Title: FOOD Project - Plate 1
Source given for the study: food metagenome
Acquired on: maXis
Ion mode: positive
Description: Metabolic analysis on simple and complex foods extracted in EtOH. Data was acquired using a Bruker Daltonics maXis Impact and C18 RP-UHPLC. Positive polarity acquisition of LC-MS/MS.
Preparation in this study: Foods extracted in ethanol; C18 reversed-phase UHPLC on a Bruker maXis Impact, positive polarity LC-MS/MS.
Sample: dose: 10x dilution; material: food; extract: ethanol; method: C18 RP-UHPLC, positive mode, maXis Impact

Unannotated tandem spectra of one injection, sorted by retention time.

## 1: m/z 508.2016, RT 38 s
120.081;890, 121.084;80, 131.047;32, 149.060;72, 166.086;1000, 167.090;118

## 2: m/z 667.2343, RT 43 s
120.081;205, 166.085;265, 167.090;38, 178.049;128, 540.003;41, 558.018;22, 622.029;1000, 623.034;123, 624.034;25

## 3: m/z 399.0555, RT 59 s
139.007;37, 147.060;74, 151.037;37, 151.985;38, 157.013;152, 165.019;124, 175.022;101, 179.034;1000, 180.036;130, 183.028;389, 184.034;43, 197.045;60, 207.029;165, 224.095;37, 225.041;218, 242.098;149

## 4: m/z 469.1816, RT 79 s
144.080;27, 146.060;115, 159.090;28, 188.071;1000, 189.074;142, 205.097;234, 206.099;41, 287.073;56

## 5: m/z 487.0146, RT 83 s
98.976;60, 130.065;1000, 131.068;137, 158.999;107, 177.006;113, 231.040;62, 237.029;67, 246.043;59, 249.055;75, 263.014;57, 264.052;66, 271.037;57, 289.048;79, 307.059;100, 316.986;71, 324.966;79, 332.961;174, 342.974;246, 350.975;110, 360.982;275, 391.092;262, 392.098;68

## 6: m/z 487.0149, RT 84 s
98.974;85, 130.065;1000, 131.069;138, 158.998;108, 177.007;120, 185.041;77, 192.984;54, 231.044;80, 237.026;69, 246.043;56, 263.017;75, 271.038;58, 289.051;133, 305.024;58, 307.062;85, 316.983;59, 332.963;139, 342.972;215, 350.975;66, 360.985;324, 361.991;65, 391.094;246

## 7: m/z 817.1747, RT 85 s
130.065;125, 145.050;22, 174.037;37, 189.047;20, 190.056;26, 207.059;1000, 208.061;136, 209.055;40, 369.111;35

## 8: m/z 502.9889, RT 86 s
130.065;1000, 131.071;76, 155.061;73, 156.069;153, 158.973;81, 174.966;101, 177.052;140, 186.967;71, 190.947;230, 202.946;53, 216.978;59, 232.962;66, 234.987;94, 250.964;85, 262.019;51, 268.978;146, 346.040;54, 357.007;50

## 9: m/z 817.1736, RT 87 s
130.065;112, 174.037;38, 190.055;22, 207.058;1000, 208.061;121, 209.054;44, 369.112;37

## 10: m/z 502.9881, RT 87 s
130.066;1000, 131.067;70, 132.959;65, 147.043;46, 148.935;89, 156.069;80, 157.068;40, 162.968;47, 166.944;41, 174.968;89, 176.983;40, 177.057;140, 186.968;54, 190.945;141, 232.958;42, 234.990;125, 250.963;88, 262.019;42, 268.978;126, 271.018;36, 289.028;42

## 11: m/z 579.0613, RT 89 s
130.065;1000, 131.070;101, 158.996;83, 207.060;187, 231.044;78, 255.043;80, 271.036;95, 289.049;100, 305.023;129, 307.055;99, 316.985;170, 323.038;84, 332.963;229, 342.973;493, 347.038;89, 350.972;156, 360.981;664, 362.983;83, 425.074;84, 487.017;596, 488.018;123, 505.025;271

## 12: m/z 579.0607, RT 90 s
130.065;1000, 131.070;166, 177.008;80, 207.056;119, 271.042;99, 273.053;127, 289.051;270, 305.027;142, 307.059;99, 316.984;242, 324.963;100, 332.961;300, 342.972;556, 347.038;96, 350.974;179, 360.985;494, 361.988;103, 425.071;87, 487.015;489, 488.024;128, 505.024;283, 506.021;72

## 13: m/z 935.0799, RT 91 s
130.065;1000, 131.069;114, 207.059;342, 208.060;47, 316.989;94, 334.996;57, 369.115;101, 370.118;40, 391.093;541, 392.099;94, 393.089;49, 487.013;520, 488.016;90, 493.031;66, 505.026;427, 506.031;53, 507.022;54, 613.108;42, 649.071;216, 650.066;59, 855.120;101, 856.126;50

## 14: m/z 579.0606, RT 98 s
130.065;1000, 158.997;96, 177.008;152, 192.983;83, 207.057;117, 271.036;91, 273.059;113, 289.051;230, 307.061;181, 316.982;139, 323.035;110, 324.962;107, 332.960;303, 342.974;535, 343.975;115, 347.037;85, 350.972;136, 360.982;508, 487.015;656, 488.021;213, 489.011;138, 505.024;280

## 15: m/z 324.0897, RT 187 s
130.065;1000, 131.067;111, 162.037;194

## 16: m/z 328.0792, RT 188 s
119.048;32, 130.065;265, 131.068;78, 148.008;76, 166.058;39, 175.037;64, 181.090;37, 196.062;35, 199.020;137, 207.067;64, 226.042;64, 328.078;1000

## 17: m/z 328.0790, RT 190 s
102.001;23, 103.054;24, 130.065;763, 131.068;286, 132.073;51, 154.965;45, 172.975;105, 181.088;18, 190.988;133, 197.002;22, 199.021;156, 200.028;17, 208.998;76, 230.047;18, 232.996;40, 286.074;23, 288.982;46, 289.990;17, 302.034;29, 306.997;52, 308.002;31, 328.079;1000

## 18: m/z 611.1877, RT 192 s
127.038;40, 130.065;1000, 131.069;95, 145.050;27, 159.029;33, 162.037;338, 163.040;33, 231.049;20, 306.098;115, 307.100;22, 410.090;40

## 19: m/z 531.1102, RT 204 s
85.030;25, 105.019;24, 109.028;50, 127.039;134, 145.049;77, 147.043;36, 159.029;94, 162.037;1000, 163.040;124, 164.032;36, 169.133;32, 175.038;48, 197.129;26, 207.065;211, 208.068;28, 231.051;50, 286.175;33, 410.092;42

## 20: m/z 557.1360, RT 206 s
105.019;35, 109.029;40, 127.039;154, 130.064;67, 144.044;31, 145.047;55, 159.027;50, 159.067;52, 160.022;300, 161.025;43, 162.037;1000, 163.042;106, 164.034;59, 192.047;715, 193.053;101, 207.064;28, 231.049;46, 410.090;34

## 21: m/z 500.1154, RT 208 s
159.068;98, 160.021;846, 161.024;110, 162.020;28, 177.054;34, 192.048;1000, 193.050;132, 194.043;30

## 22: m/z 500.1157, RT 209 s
116.050;22, 130.065;33, 144.044;25, 145.028;35, 159.068;89, 160.022;910, 161.025;135, 162.019;52, 177.054;150, 192.048;1000, 193.052;141, 194.042;31

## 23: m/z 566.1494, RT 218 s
70.068;50, 130.066;64, 145.029;151, 147.045;116, 175.037;341, 177.054;339, 178.061;78, 207.037;49, 207.065;1000, 208.071;243, 219.020;57, 226.083;54, 279.045;52, 317.051;70, 369.117;50, 383.062;50, 395.065;102, 407.066;78, 413.072;148, 425.076;183, 443.083;75

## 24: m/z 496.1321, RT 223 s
117.978;66, 130.065;796, 131.068;96, 135.005;127, 142.031;31, 145.061;71, 153.065;33, 162.021;55, 163.000;32, 174.998;75, 179.047;42, 199.072;160, 202.994;43, 204.045;61, 221.005;1000, 222.006;84, 223.002;68, 245.058;33, 292.041;66, 332.085;505, 333.087;107, 367.075;89

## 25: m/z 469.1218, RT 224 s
107.994;118, 130.064;1000, 131.068;91, 162.038;67, 177.038;30, 202.003;36, 211.020;207, 212.025;33, 265.030;96, 340.062;88

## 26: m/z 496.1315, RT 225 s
117.978;61, 130.065;758, 131.047;65, 135.004;123, 145.063;48, 174.998;45, 177.033;48, 179.044;33, 187.032;182, 189.044;34, 199.071;113, 200.070;32, 219.003;46, 221.005;1000, 222.007;69, 223.007;56, 257.078;33, 292.044;55, 331.078;45, 332.087;161, 333.090;38, 367.076;84

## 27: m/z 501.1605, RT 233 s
85.030;31, 127.041;31, 129.105;27, 130.066;92, 131.069;37, 142.067;28, 143.073;57, 145.028;175, 146.035;36, 149.059;32, 175.038;23, 177.054;1000, 178.055;103, 195.066;37, 207.063;24, 219.059;49, 321.098;34, 375.179;20

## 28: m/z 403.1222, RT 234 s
130.065;219, 170.070;93, 175.037;97, 177.051;72, 202.042;57, 207.065;80, 208.069;50, 228.058;51, 237.029;58, 259.123;183, 274.063;1000, 275.064;103, 276.062;52, 279.040;76

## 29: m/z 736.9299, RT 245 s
127.039;26, 130.086;24, 175.039;82, 175.110;27, 185.092;60, 200.103;35, 203.103;50, 207.065;1000, 208.068;113, 225.074;32, 255.147;28, 256.129;43, 291.166;31, 351.107;98, 369.118;116, 370.124;27, 402.198;40, 565.264;32, 569.341;150, 570.344;51, 682.425;89, 683.430;35

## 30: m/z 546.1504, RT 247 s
119.051;52, 147.043;113, 149.012;57, 160.076;33, 167.022;59, 175.039;331, 183.065;57, 207.066;1000, 208.067;145, 229.126;37, 247.132;80, 287.123;56, 299.044;83, 317.056;111, 323.044;36, 355.069;66, 367.070;33, 373.080;102, 383.066;65, 407.066;80, 425.077;300, 443.086;82

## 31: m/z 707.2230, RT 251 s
127.040;79, 175.039;126, 177.054;347, 178.059;57, 207.018;31, 207.065;1000, 208.068;130, 225.075;36, 321.094;55, 339.111;34, 351.106;97, 369.116;47, 370.122;35

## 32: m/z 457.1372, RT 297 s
130.065;1000, 131.069;119, 199.019;76, 200.026;25, 259.122;67, 328.079;106, 457.137;604

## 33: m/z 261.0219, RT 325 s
112.990;55, 116.985;82, 130.064;112, 131.001;818, 149.012;1000, 167.022;345, 184.990;100, 185.034;67, 202.998;52, 217.091;72, 259.126;123

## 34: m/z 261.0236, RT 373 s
100.992;63, 112.992;101, 130.067;83, 131.001;592, 132.005;62, 149.012;1000, 150.018;96, 166.978;66, 167.023;427, 184.989;142, 223.049;78, 243.100;57, 257.110;53, 259.127;60

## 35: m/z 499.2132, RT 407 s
154.939;88, 164.963;190, 172.954;95, 182.974;167, 184.076;79, 190.963;126, 200.983;542, 218.994;643, 220.994;82, 237.003;71, 239.000;136, 257.011;456, 275.017;132, 317.180;702, 318.183;66, 335.190;1000, 336.192;152, 425.175;135, 426.178;67, 471.184;321, 481.201;168, 499.215;110

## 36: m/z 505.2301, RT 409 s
124.937;156, 170.979;573, 227.007;91, 245.013;51, 335.260;128, 459.186;213, 505.231;1000

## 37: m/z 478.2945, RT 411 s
81.072;53, 93.071;95, 95.087;108, 98.985;174, 105.070;39, 107.087;50, 109.100;54, 119.086;88, 121.100;75, 127.016;230, 130.064;102, 135.116;71, 148.998;125, 155.011;335, 163.147;41, 183.041;283, 201.054;102, 223.035;39, 261.217;37, 335.259;1000, 336.261;284, 375.245;43

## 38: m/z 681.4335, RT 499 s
93.074;53, 331.187;76, 528.429;38, 557.383;41, 679.426;78, 681.434;1000

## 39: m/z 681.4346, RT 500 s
331.189;109, 373.238;52, 387.212;58, 679.440;45, 679.481;77, 681.434;1000

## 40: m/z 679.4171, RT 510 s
296.184;55, 315.194;85, 371.220;140, 387.208;65, 535.397;83, 677.477;62, 679.422;1000

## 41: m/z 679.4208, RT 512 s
121.100;43, 315.189;155, 317.213;54, 333.200;60, 367.207;70, 371.223;65, 423.234;48, 677.462;59, 679.418;1000

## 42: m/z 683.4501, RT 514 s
269.169;22, 277.214;23, 317.211;29, 318.208;24, 331.184;62, 333.204;50, 347.185;32, 373.233;34, 375.254;33, 387.209;48, 389.229;39, 391.242;28, 663.427;23, 680.424;110, 680.490;45, 681.438;186, 683.451;1000

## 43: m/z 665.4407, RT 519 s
315.192;202, 316.200;65, 317.211;35, 371.215;77, 372.224;37, 373.235;34, 539.382;27, 662.340;23, 662.472;39, 663.477;77, 665.441;1000

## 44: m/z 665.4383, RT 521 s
148.997;71, 315.192;159, 316.197;46, 371.222;125, 373.241;52, 539.374;191, 541.385;49, 663.458;64, 665.439;1000

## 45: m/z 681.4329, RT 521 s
315.199;53, 317.213;115, 318.214;45, 331.187;34, 349.191;45, 373.234;125, 374.239;32, 387.217;58, 679.417;75, 679.469;71, 681.434;1000

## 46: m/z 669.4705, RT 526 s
121.104;47, 147.115;67, 148.997;121, 373.231;67, 529.386;56, 540.370;96, 541.391;392, 542.390;188, 666.378;86, 666.427;85, 667.372;48, 667.442;57, 669.470;1000

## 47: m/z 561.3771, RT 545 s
135.005;32, 149.073;28, 163.111;30, 242.846;27, 249.111;300, 250.113;57, 305.087;29, 305.136;143, 306.136;44, 313.272;50, 561.377;1000

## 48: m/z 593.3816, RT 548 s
109.101;244, 155.105;83, 173.116;80, 183.039;115, 229.148;62, 239.239;93, 313.269;132, 467.372;1000, 468.378;246, 591.418;89

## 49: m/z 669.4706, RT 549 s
333.204;228, 334.204;61, 335.221;131, 335.259;42, 389.230;72, 390.234;21, 391.210;25, 391.242;62, 666.445;24, 667.383;46, 667.455;1000, 669.470;908

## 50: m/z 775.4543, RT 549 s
148.998;70, 184.073;66, 277.217;22, 313.271;25, 333.209;25, 465.245;49, 483.244;22, 611.470;29, 613.448;26, 631.433;34, 637.345;30, 647.422;33, 647.467;31, 649.445;1000, 650.382;36, 650.449;402, 651.463;198, 652.467;68, 667.453;30, 757.444;31, 772.488;25, 775.453;467

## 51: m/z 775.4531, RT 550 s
121.101;30, 132.101;27, 148.997;124, 183.047;32, 184.075;89, 339.295;30, 437.210;29, 465.251;47, 529.392;32, 611.466;31, 612.475;37, 631.437;44, 646.474;32, 647.436;34, 649.352;34, 649.443;1000, 650.448;501, 651.457;261, 652.460;69, 758.455;30, 773.526;39, 775.454;663

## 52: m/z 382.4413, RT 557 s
382.440;1000

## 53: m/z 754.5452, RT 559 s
93.070;6, 120.967;12, 164.008;18, 184.073;150, 185.080;8, 275.200;11, 291.193;9, 365.228;6, 529.387;27, 530.392;12, 574.474;7, 595.474;12, 609.450;10, 611.466;11, 617.459;20, 625.446;15, 626.431;6, 627.454;15, 628.468;8, 715.427;13, 752.478;6, 754.545;1000

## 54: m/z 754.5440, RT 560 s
120.966;9, 121.100;6, 164.009;15, 183.039;6, 184.073;124, 185.080;5, 275.200;7, 291.195;11, 335.261;7, 529.387;18, 595.473;10, 609.453;5, 617.457;11, 625.443;18, 626.449;8, 627.457;8, 628.464;7, 715.434;9, 754.544;1000

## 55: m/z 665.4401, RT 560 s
148.997;20, 291.198;19, 292.196;13, 313.270;18, 331.188;134, 332.193;44, 333.201;21, 335.259;31, 336.265;19, 339.290;13, 349.198;28, 350.203;14, 387.215;42, 406.227;24, 541.387;22, 543.402;21, 599.435;15, 600.424;17, 661.474;17, 662.468;276, 663.472;116, 665.439;1000

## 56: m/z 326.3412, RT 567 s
74.061;81, 233.900;44, 261.894;45, 284.295;134, 285.300;49, 324.323;102, 326.341;1000

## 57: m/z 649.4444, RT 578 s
109.102;16, 291.197;15, 315.192;262, 316.194;42, 335.259;17, 336.265;13, 371.167;14, 371.219;126, 372.222;24, 524.430;21, 646.474;42, 647.483;25, 649.445;1000

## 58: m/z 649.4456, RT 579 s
80.949;7, 107.085;10, 315.194;282, 316.197;53, 335.259;47, 336.262;12, 371.220;93, 372.222;18, 390.229;8, 523.445;8, 611.441;8, 646.482;37, 647.477;15, 649.445;1000

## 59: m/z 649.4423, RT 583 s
313.269;40, 315.191;178, 316.196;75, 333.204;52, 334.207;53, 335.221;54, 371.226;45, 389.229;31, 390.232;66, 391.242;79, 645.461;35, 646.474;592, 647.484;523, 649.445;1000

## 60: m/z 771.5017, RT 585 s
183.045;44, 184.075;141, 275.200;51, 491.263;60, 493.275;64, 519.300;46, 521.289;35, 531.409;93, 611.483;31, 612.465;32, 626.453;32, 629.486;36, 643.449;81, 644.454;33, 645.464;32, 647.434;117, 649.439;103, 650.454;32, 651.461;95, 769.487;178, 771.505;1000

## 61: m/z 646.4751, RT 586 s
313.276;67, 314.275;15, 333.203;319, 334.207;38, 335.219;30, 335.262;14, 389.230;238, 390.234;36, 391.245;32, 547.394;34, 643.460;26, 644.456;18, 646.475;1000

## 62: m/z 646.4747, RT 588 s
313.275;56, 314.278;14, 333.203;316, 334.207;57, 335.217;13, 389.230;214, 390.233;52, 533.383;22, 547.398;29, 643.455;18, 646.475;1000

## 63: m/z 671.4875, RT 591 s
149.132;8, 159.116;6, 333.204;171, 334.205;28, 335.211;8, 339.288;37, 340.296;10, 389.230;104, 390.234;22, 559.409;17, 573.411;13, 589.412;7, 668.456;19, 669.469;36, 671.486;1000
